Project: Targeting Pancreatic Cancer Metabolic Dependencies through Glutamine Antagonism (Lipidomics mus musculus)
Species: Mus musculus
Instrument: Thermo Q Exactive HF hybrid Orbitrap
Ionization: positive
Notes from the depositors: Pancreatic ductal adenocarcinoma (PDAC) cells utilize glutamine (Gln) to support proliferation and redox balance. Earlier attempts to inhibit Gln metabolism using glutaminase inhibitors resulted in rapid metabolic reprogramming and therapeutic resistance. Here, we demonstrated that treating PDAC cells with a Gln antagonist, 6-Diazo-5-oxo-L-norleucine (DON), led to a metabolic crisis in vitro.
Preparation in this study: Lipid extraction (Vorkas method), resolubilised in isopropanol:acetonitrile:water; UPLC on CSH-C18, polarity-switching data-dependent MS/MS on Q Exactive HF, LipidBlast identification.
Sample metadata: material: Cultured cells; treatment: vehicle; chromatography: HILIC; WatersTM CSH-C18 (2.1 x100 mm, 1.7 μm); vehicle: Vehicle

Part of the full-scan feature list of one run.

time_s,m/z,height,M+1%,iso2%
67,666.134,1.8e4,-,-
67,611.026,1.6e4,-,-
68,391.053,4.5e4,-,-
68,716.543,3.0e4,-,-
68,564.051,2.8e4,-,-
68,1054.344,2.2e4,-,-
68,540.317,2.0e4,-,-
68,721.056,2.0e4,-,-
68,401.061,1.9e4,-,-
68,1465.585,1.6e4,-,-
68,500.322,1.6e4,-,-
68,368.028,1.6e4,-,-
68,381.086,1.3e4,-,-
68,369.007,1.3e4,-,-
70,614.777,2.1e5,15,-
70,355.063,1.7e5,22,-
70,1194.091,1.5e5,32,75
70,717.061,1.4e5,17,41
70,362.085,1.3e5,-,-
70,659.835,1.3e5,11,-
70,709.073,1.3e5,34,-
70,446.054,1.2e5,-,-
70,1192.094,1.2e5,-,-
70,444.057,1.0e5,-,-
70,1198.085,8.6e4,-,-
70,359.104,8.0e4,-,-
70,553.059,7.8e4,-,-
70,552.061,7.6e4,-,-
70,546.203,7.6e4,-,-
70,873.076,7.3e4,-,-
70,1190.097,7.2e4,-,-
70,730.238,7.1e4,-,-
70,872.077,6.0e4,-,-
70,1114.586,6.0e4,70,-
70,448.051,5.9e4,-,-
70,501.054,5.8e4,-,-
70,499.057,5.8e4,-,-
70,554.058,5.6e4,-,-
70,876.072,5.5e4,-,-
70,892.290,5.2e4,-,-
70,497.060,5.2e4,-,-
70,551.062,5.1e4,-,-
70,360.968,5.1e4,-,-
70,1200.082,4.6e4,-,-
70,555.056,4.6e4,-,-
70,871.079,4.6e4,-,-
70,708.256,4.0e4,-,-
70,393.050,3.8e4,-,-
70,356.076,3.6e4,-,-
70,442.060,3.5e4,-,-
70,358.126,3.4e4,-,-
70,505.907,3.2e4,-,-
70,982.079,3.1e4,-,-
70,714.547,3.1e4,-,-
70,761.831,3.0e4,-,-
70,1188.100,2.9e4,-,-
70,707.076,2.8e4,-,-
70,1111.590,2.7e4,-,-
70,421.335,2.6e4,-,-
70,554.538,2.2e4,-,-
70,607.061,2.2e4,-,-
70,503.051,2.2e4,-,-
70,450.048,2.2e4,-,-
70,1202.080,2.1e4,-,-
70,395.048,2.0e4,-,-
70,389.056,1.7e4,-,-
70,876.552,1.6e4,-,-
70,553.540,1.4e4,-,-
71,568.185,1.9e5,20,-
71,715.898,1.5e5,-,-
71,687.866,6.0e4,-,-
71,370.052,5.2e4,-,-
71,419.276,2.6e4,-,-
71,378.058,2.6e4,-,-
72,374.037,1.2e5,-,-
72,636.759,9.3e4,-,-
72,537.195,8.2e4,-,-
72,365.106,8.2e4,-,-
72,400.041,5.0e4,-,-
73,432.281,1.1e5,-,-
73,388.254,1.0e5,-,-
73,476.307,8.4e4,-,-
73,520.333,4.8e4,-,-
75,408.960,2.2e5,-,-
75,476.948,2.0e5,-,-
75,424.934,6.5e4,-,-
75,393.209,5.2e4,-,-
75,353.157,3.8e4,-,-
75,352.232,3.0e4,-,-
75,405.186,3.0e4,-,-
75,393.298,2.3e4,-,-
75,405.246,1.4e4,-,-
76,572.066,2.2e5,-,-
76,554.964,2.2e5,-,-
76,374.056,1.9e5,-,-
76,356.046,1.9e5,-,-
76,709.025,1.8e5,-,-
76,422.075,1.8e5,-,-
76,777.012,1.7e5,-,-
76,654.069,1.6e5,-,-
